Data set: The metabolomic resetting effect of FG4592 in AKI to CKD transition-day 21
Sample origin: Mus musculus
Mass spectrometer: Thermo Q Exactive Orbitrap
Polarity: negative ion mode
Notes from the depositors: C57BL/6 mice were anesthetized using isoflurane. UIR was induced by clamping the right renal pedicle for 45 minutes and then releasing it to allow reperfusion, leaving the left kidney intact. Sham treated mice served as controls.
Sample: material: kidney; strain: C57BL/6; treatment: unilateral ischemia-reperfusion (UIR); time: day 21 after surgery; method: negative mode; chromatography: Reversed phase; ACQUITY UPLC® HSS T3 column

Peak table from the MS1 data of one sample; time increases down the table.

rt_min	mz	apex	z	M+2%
12.40	127.002	3.2e4	-	-
12.42	751.335	6.6e5	-	-
12.42	528.310	5.5e4	-	-
12.42	308.993	4.7e4	-	-
12.42	457.025	3.7e4	-	-
12.44	142.923	3.0e5	-	-
12.44	448.274	1.4e5	1	-
12.44	575.053	1.3e5	-	-
12.44	420.938	1.2e5	-	-
12.44	118.964	6.7e4	-	-
12.44	148.905	5.0e4	-	-
12.44	426.929	4.7e4	-	-
12.44	453.283	3.3e4	-	-
12.46	305.082	2.9e5	-	-
12.46	333.208	2.1e5	1	-
12.46	422.935	1.9e5	-	-
12.46	124.003	1.6e5	-	-
12.46	424.932	1.2e5	-	-
12.46	442.881	3.3e4	-	-
12.46	162.030	3.3e4	-	-
12.46	868.413	3.2e4	-	-
12.46	351.103	3.2e4	-	-
12.49	215.051	1.9e5	-	-
12.49	286.081	5.1e4	-	-
12.49	134.035	5.1e4	-	-
12.49	163.050	3.7e4	-	-
12.49	165.029	3.6e4	-	-
12.51	239.129	6.3e5	1	-
12.51	146.965	3.0e5	-	-
12.51	195.138	1.7e5	-	-
12.51	241.181	8.2e4	-	-
12.51	337.206	7.0e4	-	-
12.51	201.905	5.6e4	-	-
12.54	405.151	6.7e5	-	-
12.54	406.264	4.9e5	1	-
12.54	338.982	3.3e5	-	-
12.54	707.365	3.0e5	-	-
12.54	590.348	2.6e5	-	-
12.54	197.807	1.6e5	-	-
12.54	423.327	1.5e5	-	-
